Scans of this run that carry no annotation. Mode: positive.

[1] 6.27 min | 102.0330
97.0304; 375
90.8896; 180
88.0230; 999
80.0050; 203
79.0189; 757
78.9857; 172

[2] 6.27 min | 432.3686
432.3698; 999
389.1378; 143
372.3230; 128
368.1993; 150
324.1427; 121
284.2665; 314
283.2625; 466
176.1590; 152
176.1265; 711
115.0989; 119

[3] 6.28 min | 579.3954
552.0080; 355
494.3134; 429
442.9265; 340
345.1889; 370
327.1848; 999
311.1716; 400
310.1835; 355
309.9244; 340
309.1737; 718
235.0664; 377

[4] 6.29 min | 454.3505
454.3507; 999
445.4614; 93
433.1985; 81
327.1814; 79
195.8610; 82
177.1324; 118
176.1288; 129
175.1393; 194
140.0684; 88
114.0944; 96

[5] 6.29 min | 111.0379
108.5390; 481
100.5096; 488
99.5302; 569
98.5112; 999
98.0061; 343
97.0049; 416
96.0128; 438
92.1544; 321
90.5262; 547
81.5164; 438

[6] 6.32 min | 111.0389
107.9884; 306
100.0378; 999
99.0134; 964
98.0416; 235
98.0180; 799
88.0242; 705
88.0024; 823
87.0032; 482

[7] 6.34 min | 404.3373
404.3393; 565
343.1546; 54
303.1826; 62
285.2674; 66
284.2678; 364
283.2643; 999
241.8262; 62
166.1034; 56
126.1531; 55
99.0817; 55

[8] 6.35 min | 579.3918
577.3326; 288
563.8370; 329
519.1354; 369
498.0912; 355
474.7712; 309
435.1458; 261
345.1933; 892
335.2643; 288
327.1833; 691
309.1752; 999

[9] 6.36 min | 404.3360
404.3349; 377
285.2761; 106
284.2662; 423
283.2623; 999
283.1597; 120
281.3194; 168
264.9882; 110
249.1140; 106
203.0395; 139
187.9271; 106

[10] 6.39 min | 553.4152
551.4653; 184
436.3365; 146
321.2138; 255
246.0202; 184
184.9574; 263
140.9164; 88
140.0670; 999

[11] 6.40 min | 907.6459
761.8461; 142
726.3823; 150
496.8889; 122
494.2949; 255
438.3368; 181
437.3467; 192
436.3383; 999
361.1073; 129
277.1534; 124
190.0067; 126

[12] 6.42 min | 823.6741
572.1412; 139
437.3443; 266
436.3375; 999
420.0461; 116
411.3285; 151
411.2512; 114
410.3243; 484
322.7693; 108
315.1925; 153
258.0090; 135

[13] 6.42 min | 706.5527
679.9094; 96
631.1010; 102
604.9384; 100
566.9650; 94
438.3397; 92
437.3429; 656
436.3388; 999
426.2826; 102
245.1729; 147
132.1028; 155

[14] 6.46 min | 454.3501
454.3502; 999
413.9653; 177
406.2156; 114
352.9529; 107
331.2103; 138
326.7751; 107
219.0571; 148
186.9393; 117
176.1273; 159
145.0601; 109

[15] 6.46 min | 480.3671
480.3660; 999
478.3946; 147
456.1869; 147
419.1874; 150
383.1218; 144
302.1274; 193
238.9317; 156
177.1366; 141
176.1313; 280
170.0750; 144

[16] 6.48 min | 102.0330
100.0357; 375
99.8509; 122
97.0283; 999
91.0223; 174
88.0214; 973
84.9554; 264
79.0350; 735
79.0156; 571

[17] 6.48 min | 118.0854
118.0857; 999
79.4014; 333

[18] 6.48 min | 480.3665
480.3649; 999
441.0871; 215
437.1421; 261
413.2636; 257
408.9968; 249
398.2214; 223
339.2139; 232
296.9388; 215
156.9799; 249
132.9886; 215

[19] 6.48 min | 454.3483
454.3508; 999
439.2228; 160
422.4292; 234
319.9078; 157
309.2771; 140
266.8264; 210
217.9256; 174
203.1331; 284
198.1125; 170
132.9565; 144

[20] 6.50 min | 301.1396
301.1363; 999
285.2411; 130
285.1638; 155
277.1869; 139
275.1584; 170
261.7363; 161
258.1561; 130
203.9358; 173
202.9377; 133
82.0233; 179

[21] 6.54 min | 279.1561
263.1050; 97
239.1375; 94
206.0830; 142
205.0842; 85
179.0839; 98
179.0333; 120
167.0273; 86
150.0269; 180
149.0226; 999
121.0257; 86

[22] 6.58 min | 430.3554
412.3360; 435
331.2249; 349
329.9851; 337
317.1797; 349
309.3508; 362
309.2803; 999
220.9414; 313
214.8989; 355
204.0211; 300
158.9615; 276

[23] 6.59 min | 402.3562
402.3588; 999
352.1054; 55
317.1936; 51
297.2790; 286
245.1482; 67
233.2501; 53
171.1413; 48
133.1125; 66
132.0994; 371
114.1071; 69

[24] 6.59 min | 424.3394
424.3380; 999
421.0943; 123
376.7627; 121
354.2424; 130
339.2177; 109
338.0799; 118
324.9412; 116
319.1617; 121
207.1336; 152
132.1023; 309

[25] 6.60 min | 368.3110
368.3158; 999
350.3044; 300
329.8368; 263
301.1192; 389
217.9139; 347
175.1550; 363
173.0486; 289
172.9885; 321
118.0890; 305
106.0866; 988

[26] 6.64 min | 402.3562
402.3526; 999
385.2985; 729
379.1514; 481
372.9293; 452
298.2876; 387
297.2786; 853
287.1818; 430
132.0994; 839
109.1026; 430
88.0745; 372

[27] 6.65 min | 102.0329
99.5287; 809
97.0264; 102
90.5250; 574
88.4480; 410
88.0234; 999
80.5429; 67
79.5574; 67
79.0158; 271

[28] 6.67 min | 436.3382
436.3396; 999
396.8542; 185
393.2230; 192
393.1481; 192
327.1777; 226
315.1978; 219
287.9504; 177
225.2200; 219
132.1059; 611
129.0543; 207

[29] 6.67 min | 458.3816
458.3855; 999
405.2225; 150
301.0123; 155
133.0850; 153
132.0999; 211
121.0651; 200
116.1313; 228
114.0922; 183
88.0745; 175
81.0271; 142

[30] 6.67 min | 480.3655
480.3616; 999
439.3189; 113
423.0916; 139
419.2077; 130
399.2300; 150
339.1628; 119
331.2248; 139
293.8877; 141
194.9577; 139
161.0789; 147

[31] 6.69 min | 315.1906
315.1911; 999
296.3329; 239
290.8996; 239
275.1881; 313
268.2443; 358
265.7074; 171
257.1351; 500
202.1116; 224
149.0561; 432
95.0819; 447

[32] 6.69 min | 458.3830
458.3862; 999
456.3100; 235
315.1879; 358
306.2605; 279
204.1091; 230
172.0954; 323
168.0845; 235
133.1011; 274
132.0996; 245
113.9649; 255

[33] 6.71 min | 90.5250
88.0235; 999
79.0168; 468

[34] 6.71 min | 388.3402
388.3442; 838
377.9757; 174
351.0881; 219
327.2067; 155
283.2625; 999
160.9882; 177
150.1087; 174
132.1022; 873
109.1047; 200
88.0708; 187

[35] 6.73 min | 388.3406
388.3405; 999
371.1386; 123
370.1282; 93
333.1996; 90
331.2140; 97
284.2651; 115
284.0137; 134
283.2612; 456
150.1179; 134
132.1035; 631

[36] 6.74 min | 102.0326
94.0920; 392
93.0516; 298
88.0216; 999
80.0156; 453

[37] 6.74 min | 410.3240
410.3241; 999
388.1071; 251
376.1188; 279
345.2197; 234
263.2438; 296
250.9437; 346
220.0233; 290
161.1395; 312
140.0660; 524
109.1047; 430

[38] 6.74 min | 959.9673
959.9612; 999
946.8835; 400
911.0447; 391
821.8345; 434
675.8316; 817
531.6019; 417
530.8092; 565
507.6532; 434
310.2815; 408
248.8507; 400

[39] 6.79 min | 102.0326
97.0275; 537
91.0224; 365
88.0390; 268
88.0211; 999
84.9588; 447
79.0184; 574

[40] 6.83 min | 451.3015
451.3041; 999
449.1782; 75
355.2123; 61
352.2473; 57
336.1928; 63
303.0888; 81
267.2684; 112
236.1406; 75
198.9894; 72
115.1138; 76

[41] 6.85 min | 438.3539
438.3553; 999
436.3432; 29
342.7825; 20
337.0865; 18
223.1067; 18
215.1437; 21
201.2054; 22
134.1076; 21
132.1004; 131
114.0890; 20

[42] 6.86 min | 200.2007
200.1969; 999
176.9699; 321
176.0988; 336
176.0745; 306
159.9707; 224
158.9615; 459
155.0185; 280
141.9594; 347
135.1132; 331
107.9532; 290

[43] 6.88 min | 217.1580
217.1562; 500
193.1245; 473
191.1089; 709
182.1055; 311
173.0968; 387
160.9225; 317
147.0807; 709
129.0704; 999
125.1012; 328
95.0877; 392

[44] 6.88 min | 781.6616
699.1201; 60
480.2498; 76
440.3698; 110
439.3558; 399
438.3563; 999
437.4665; 71
400.1918; 78
336.9441; 67
316.1995; 62
246.0455; 66

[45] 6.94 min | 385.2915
385.2872; 999
361.9052; 209
359.2551; 185
341.2050; 164
283.2673; 171
272.9138; 164
242.9214; 137
173.0773; 185
135.9672; 150
114.0922; 202

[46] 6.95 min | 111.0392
107.0091; 524
99.0143; 999
88.0240; 557

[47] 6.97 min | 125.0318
92.0226; 999

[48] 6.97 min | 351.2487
351.2491; 999
331.2134; 338
315.1818; 556
291.1909; 542
223.8820; 478
223.0262; 387
200.2025; 359
154.0840; 380
131.0834; 373
82.9422; 436

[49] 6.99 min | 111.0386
108.0172; 481
101.0304; 423
99.0124; 999
97.0284; 489
88.0195; 467
87.9197; 481
87.0045; 401
79.0175; 496
77.9976; 467

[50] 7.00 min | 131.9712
121.0275; 871
116.9748; 771
113.0160; 899
112.0186; 871
111.0192; 970
109.0174; 999
100.0119; 856
99.0163; 842
97.0049; 942
85.9438; 885

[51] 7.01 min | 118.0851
118.0846; 999
115.9622; 86

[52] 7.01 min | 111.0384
99.0223; 868
98.9135; 190
97.9726; 285
95.0587; 785
91.0243; 856
88.0223; 999
87.0105; 749

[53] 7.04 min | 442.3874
442.3877; 999
439.3645; 71
359.2099; 84
350.7972; 93
338.3109; 147
337.3055; 265
337.1192; 84
315.2103; 78
259.0768; 109
132.1018; 635

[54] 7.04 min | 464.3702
464.3685; 999
462.2787; 161
427.9263; 228
323.1554; 158
320.3098; 231
317.9304; 181
302.9295; 178
272.8942; 171
133.0987; 158
132.1017; 365

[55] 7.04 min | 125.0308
125.0292; 999
107.9552; 505
93.9531; 678

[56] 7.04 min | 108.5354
99.5253; 98
99.5115; 376
98.6546; 233
98.5117; 999
98.0109; 473
97.5166; 360
95.5127; 436
89.5037; 120

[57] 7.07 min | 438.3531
438.3567; 999
436.3372; 550
404.8537; 169
393.2340; 197
360.7635; 130
337.2013; 241
319.1941; 127
262.0899; 161
186.9227; 143
132.1004; 397

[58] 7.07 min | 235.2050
235.2016; 999
217.1966; 544
193.1988; 455
183.0320; 464
177.1945; 598
177.0886; 624
137.1309; 500
125.0298; 490
123.1298; 660
109.1003; 464

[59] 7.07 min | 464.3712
464.3687; 999
443.8634; 202
413.2247; 212
384.0984; 178
378.2493; 195
282.9420; 195
275.8377; 198
264.0923; 175
248.0042; 209
132.1020; 215

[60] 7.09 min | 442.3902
442.3932; 613
392.0409; 423
377.2675; 824
337.3070; 977
336.7469; 372
304.2318; 547
262.2189; 401
150.1171; 401
132.1020; 999
124.1180; 416

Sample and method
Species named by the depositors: Homo sapiens
Acquired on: maXis
Preparation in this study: Products extracted in 50:50 ethanol/water, dried, resuspended with internal standards (fluconazole, amitriptyline); UPLC C18 column, maXis Q-TOF, positive ESI, data-dependent MS/MS, m/z 80-2000.
Sample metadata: method: UPLC-Q-TOF maXis positive mode; material: personal beauty product
Study: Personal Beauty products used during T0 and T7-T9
